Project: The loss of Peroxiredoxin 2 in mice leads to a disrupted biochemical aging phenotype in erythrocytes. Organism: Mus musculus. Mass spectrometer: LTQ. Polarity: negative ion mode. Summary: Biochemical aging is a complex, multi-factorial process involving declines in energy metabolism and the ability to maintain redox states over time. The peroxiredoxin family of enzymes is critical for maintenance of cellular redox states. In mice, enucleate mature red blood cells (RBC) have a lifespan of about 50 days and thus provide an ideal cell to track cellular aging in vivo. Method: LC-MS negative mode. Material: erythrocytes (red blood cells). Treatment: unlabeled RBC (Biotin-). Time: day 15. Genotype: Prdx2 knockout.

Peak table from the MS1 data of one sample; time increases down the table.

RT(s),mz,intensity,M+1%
314,740.3,1.9e3,-
314,582.1,1.8e3,-
314,235.2,1.4e4,-
314,315.4,1.2e4,-
314,322.4,9.3e3,-
314,369.3,7.4e3,-
314,438.3,7.2e3,-
314,518.2,4.5e3,-
314,515.8,4.4e3,-
314,408.3,4.3e3,-
314,156.3,4.2e3,-
314,584.3,3.8e3,-
314,525.4,3.7e3,-
314,510.5,2.9e3,-
314,692.6,2.2e3,-
315,289.2,1.1e4,-
315,268.5,8.7e3,-
315,148.2,7.6e3,-
315,321.3,5.7e3,-
315,437.4,4.8e3,-
315,436.5,4.0e3,-
315,451.4,3.8e3,-
315,874.4,3.3e3,-
315,717.7,3.3e3,-
315,570.1,3.2e3,-
315,394.2,2.6e3,-
315,571.3,2.1e3,-
315,552.4,2.1e3,-
315,621.2,1.7e3,-
315,443.4,1.3e4,-
315,448.6,1.1e4,43
315,487.5,1.1e4,-
315,472.4,9.2e3,-
315,480.1,9.2e3,-
315,262.2,8.6e3,-
315,375.3,7.9e3,-
315,471.2,7.1e3,-
315,392.3,6.9e3,-
315,430.2,6.3e3,-
315,174.3,5.7e3,-
315,519.1,4.4e3,-
315,858.0,4.2e3,-
315,128.2,4.0e3,-
315,560.4,4.0e3,-
315,142.3,3.4e3,-
315,598.2,2.7e3,-
315,523.1,2.0e3,-
315,366.4,1.4e4,-
315,464.2,1.0e4,-
315,481.0,5.9e3,-
315,431.2,5.8e3,-
315,507.3,4.8e3,45
315,434.3,4.6e3,-
315,272.3,4.4e3,-
315,130.2,4.3e3,-
315,684.3,3.5e3,-
315,276.2,3.5e3,-
315,756.5,2.2e3,-
315,708.3,2.2e3,-
315,876.6,1.9e3,-
316,358.1,1.4e4,-
316,109.2,1.4e4,-
316,790.7,9.5e3,-
316,372.3,7.8e3,-
316,361.3,5.3e3,-
316,170.2,4.4e3,-
316,579.6,2.9e3,-
316,635.5,2.7e3,-
316,553.6,1.8e3,-
316,419.9,9.6e3,-
316,393.8,5.6e3,-
316,308.3,4.4e3,-
317,533.3,1.3e4,-
317,420.8,1.2e4,-
317,441.2,1.2e4,-
317,811.6,9.9e3,49
317,846.5,9.1e3,-
317,836.2,8.4e3,-
317,505.0,7.5e3,-
317,407.4,6.6e3,-
317,526.3,6.5e3,-
317,380.0,5.0e3,-
317,593.4,5.0e3,-
317,509.6,4.9e3,-
317,531.4,4.8e3,-
317,860.1,4.7e3,-
317,774.8,4.7e3,-
317,698.3,2.6e3,-
317,154.1,2.0e3,-
317,195.2,1.1e4,-
317,391.3,1.1e4,-
317,659.1,8.9e3,-
317,713.5,8.8e3,-
317,625.1,8.6e3,-
317,498.6,7.7e3,-
317,208.2,7.4e3,-
317,483.7,7.2e3,-
317,558.3,7.1e3,-
317,758.8,7.1e3,-
317,204.1,7.1e3,-
317,432.2,6.3e3,-
317,578.3,6.1e3,-
317,524.0,6.0e3,-
317,477.2,5.6e3,-
317,541.4,5.5e3,-
317,777.1,4.3e3,-
317,570.7,4.2e3,-
317,763.7,4.1e3,-
317,717.1,4.1e3,-
317,437.7,3.9e3,-
318,834.3,1.4e4,-
318,119.1,1.4e4,-
318,335.4,1.1e4,-
318,209.0,1.1e4,-
318,448.0,1.1e4,-
318,744.5,9.8e3,-
318,492.3,9.3e3,-
318,378.3,8.7e3,-
318,523.4,8.3e3,-
318,224.2,7.4e3,-
318,581.5,7.1e3,-
318,565.8,7.0e3,-
318,421.8,6.9e3,-
318,126.2,6.8e3,-
318,619.1,6.0e3,-
318,624.5,5.4e3,-
318,899.6,5.2e3,-
318,563.2,5.2e3,-
318,603.3,4.5e3,-
318,500.2,4.2e3,-
318,690.8,3.4e3,-
318,750.6,3.4e3,-
318,870.2,2.2e3,-
318,675.9,2.1e3,-
318,485.3,1.4e4,-
318,273.3,1.4e4,-
318,459.7,9.5e3,-
318,144.2,8.6e3,-
318,236.3,7.6e3,-
318,350.2,7.2e3,-
318,769.7,7.2e3,-
318,302.5,7.1e3,-
318,452.7,6.8e3,-
318,494.9,6.7e3,-
318,344.3,5.7e3,-
318,660.6,5.6e3,-
318,606.4,4.8e3,-
318,468.3,4.1e3,-
318,804.4,3.8e3,-
318,605.3,3.0e3,-
318,522.7,3.0e3,-
318,837.6,3.0e3,-
318,901.4,2.9e3,-
318,263.3,9.9e3,-
318,337.1,8.7e3,-
318,634.6,6.1e3,-
318,788.5,3.4e3,-
318,645.9,3.2e3,-
318,775.8,1.8e3,-
319,554.7,7.0e3,-
319,194.2,4.2e3,-
319,556.4,3.4e3,-
319,309.3,1.5e4,-
319,233.2,1.2e4,-
319,412.1,9.9e3,-
319,389.7,8.6e3,-
319,638.4,6.9e3,-
319,436.9,6.5e3,-
319,348.4,6.2e3,-
319,426.3,5.9e3,-
319,480.6,3.7e3,-
319,819.7,3.6e3,-
320,240.5,1.2e4,-
320,513.0,1.2e4,-
320,387.3,1.1e4,-
320,646.7,1.1e4,-
320,371.3,1.0e4,-
320,489.3,1.0e4,-
320,648.8,7.0e3,-
320,550.7,4.5e3,-
320,642.3,3.0e3,-
320,709.2,2.5e3,-
320,424.4,9.1e3,-
320,476.4,7.8e3,-
320,218.2,5.2e3,-
320,341.9,3.6e3,-
320,903.1,3.3e3,-
320,820.2,1.4e4,-
320,322.3,1.4e4,-
320,315.3,1.4e4,-
320,483.3,1.4e4,-
320,169.2,1.3e4,-
320,307.3,1.1e4,-
320,586.3,9.3e3,-
320,555.9,9.2e3,-
320,600.4,9.1e3,-
320,519.3,8.5e3,-
320,857.1,7.4e3,-
320,449.4,6.9e3,-
320,290.3,6.6e3,-
320,431.1,6.6e3,-
320,609.4,6.4e3,-
320,537.7,6.0e3,-
320,730.9,5.7e3,-
320,540.7,5.4e3,-
320,714.5,5.1e3,-
320,661.8,5.1e3,-
320,680.1,4.3e3,-
320,592.3,3.6e3,-
320,540.1,2.2e3,-
321,427.4,1.4e4,-
321,314.3,1.4e4,-
321,469.2,1.3e4,-
321,820.4,1.2e4,-
321,376.3,1.2e4,-
321,877.9,1.1e4,46
321,789.6,1.1e4,-
321,411.4,1.0e4,-
321,503.9,9.9e3,-
321,206.2,9.7e3,-
321,537.3,9.4e3,-
321,722.5,8.8e3,43
321,379.2,8.7e3,-
321,180.1,7.7e3,-
321,758.6,7.1e3,-
321,490.7,6.5e3,-
321,247.3,6.5e3,-
321,666.2,4.9e3,-
321,466.2,4.8e3,-
321,536.7,4.3e3,-
321,598.4,4.1e3,-
321,258.5,1.2e4,-
321,501.3,1.1e4,-
321,451.3,1.1e4,-
321,262.4,9.4e3,-
321,623.0,8.7e3,-
321,361.1,7.9e3,-
321,433.4,7.2e3,-
321,356.4,7.1e3,-
321,673.5,6.4e3,-
321,652.8,6.4e3,-
321,658.5,6.1e3,-
321,110.2,3.8e3,-
321,217.2,1.4e4,-
321,479.6,5.5e3,-
321,861.5,5.2e3,-
321,140.3,5.2e3,-
322,219.3,9.2e3,-
322,440.9,8.9e3,-
322,819.2,7.9e3,-
322,138.2,7.4e3,-
322,529.4,6.7e3,-
322,821.5,5.8e3,-
322,391.2,5.3e3,-
322,583.1,4.0e3,-
322,681.5,3.7e3,-
322,863.3,3.3e3,-
322,437.4,1.3e4,-
322,657.0,6.6e3,-
322,362.3,5.9e3,-
322,670.5,5.0e3,-
322,156.2,3.3e3,-
322,526.3,2.6e3,-
323,265.3,1.4e4,-
323,398.4,1.4e4,-
323,458.3,7.4e3,-
323,689.0,6.5e3,-
323,202.3,6.1e3,-
323,432.6,5.7e3,-
323,416.4,5.4e3,-
323,552.4,4.3e3,-
323,663.8,4.1e3,-
323,203.2,4.0e3,-
323,334.7,9.3e3,-
323,566.3,7.4e3,-
323,567.5,7.2e3,-
323,355.9,6.8e3,-
323,438.4,6.5e3,-
323,478.9,6.2e3,-
323,308.4,4.4e3,-
323,696.1,3.9e3,-
323,692.6,3.3e3,-
323,756.5,2.9e3,-
323,201.2,1.4e4,-
323,520.3,1.4e4,-
323,356.9,1.0e4,-
323,527.4,8.9e3,-
323,487.5,8.8e3,-
323,476.1,8.5e3,-
323,353.5,8.1e3,-
323,528.4,7.4e3,-
323,396.1,6.9e3,-
323,547.7,4.6e3,-
324,430.3,1.5e4,-
324,474.5,1.1e4,-
324,505.3,9.8e3,-
324,369.3,9.3e3,-
324,765.7,7.6e3,-
324,719.6,6.0e3,-
324,361.4,5.8e3,-
324,640.2,5.5e3,-
324,216.3,5.4e3,-
324,498.3,4.9e3,-
324,624.3,4.1e3,-
324,609.9,4.0e3,-
324,357.4,1.0e4,-
324,362.7,9.5e3,-
324,286.4,8.2e3,-
324,595.2,7.3e3,-
324,335.3,7.1e3,-
324,383.5,6.8e3,-
324,590.6,6.6e3,-
324,310.3,6.3e3,-
324,764.8,5.7e3,-
324,264.3,5.5e3,-
324,100.2,5.4e3,-
324,666.5,4.8e3,-
324,658.2,4.3e3,-
324,389.1,1.4e4,-
324,425.3,1.4e4,-
324,653.3,1.3e4,41
324,496.3,1.3e4,-
324,465.4,9.3e3,-
324,470.9,8.2e3,-
324,628.7,6.5e3,-
324,469.9,5.4e3,-
324,633.8,5.4e3,-
324,370.4,4.0e3,-
324,862.1,3.8e3,-
324,814.5,3.0e3,-
324,563.7,2.3e3,-
325,636.7,1.1e4,-
325,413.3,1.1e4,-
325,455.4,1.0e4,-
325,738.6,7.2e3,-
325,477.6,6.9e3,-
325,111.1,5.9e3,-
325,796.3,5.8e3,-
325,527.0,5.8e3,-
325,450.5,4.3e3,-
325,236.3,3.8e3,-
325,812.4,3.5e3,-
325,374.3,1.2e4,-
325,342.5,1.2e4,-
325,464.6,1.1e4,-
325,520.7,1.0e4,-
325,499.3,9.6e3,-
325,426.2,7.5e3,-
325,516.4,6.9e3,-
325,593.7,6.4e3,-
325,694.3,6.0e3,-
325,684.2,4.6e3,-
325,879.0,4.4e3,-
325,548.4,4.0e3,-
325,539.4,4.0e3,-
325,591.7,3.5e3,-
325,671.2,2.1e3,-
325,427.3,1.1e4,-
325,500.5,1.0e4,-
325,521.9,7.7e3,-
325,736.2,6.4e3,-
325,888.4,6.0e3,-
325,479.3,5.9e3,-
325,587.4,2.6e3,-
325,626.7,2.4e3,-
326,557.3,1.2e4,-
326,810.3,1.2e4,-
326,659.6,1.1e4,-
326,497.3,1.1e4,-
326,368.4,9.9e3,-
326,664.8,9.2e3,-
326,399.9,9.0e3,-
326,393.3,8.4e3,-
326,493.2,7.9e3,-
326,235.2,7.0e3,-
326,376.5,7.0e3,-
326,838.6,6.1e3,-
326,707.0,5.7e3,-
326,902.2,5.5e3,-
326,432.2,4.6e3,-
326,869.3,4.0e3,-
326,573.0,3.9e3,-
326,639.4,3.9e3,-
326,588.3,3.8e3,-
326,579.0,3.8e3,-
326,611.9,3.6e3,-
326,383.3,1.0e4,-
326,385.3,9.6e3,-
326,469.3,7.9e3,-
326,194.3,7.5e3,-
326,431.4,7.2e3,-
326,778.4,6.4e3,-
326,748.7,5.6e3,-
326,826.4,4.3e3,-
326,246.3,4.1e3,-
326,739.3,3.7e3,-
327,392.4,1.2e4,-
327,570.3,1.1e4,-
327,418.5,1.1e4,-
327,456.4,1.0e4,-
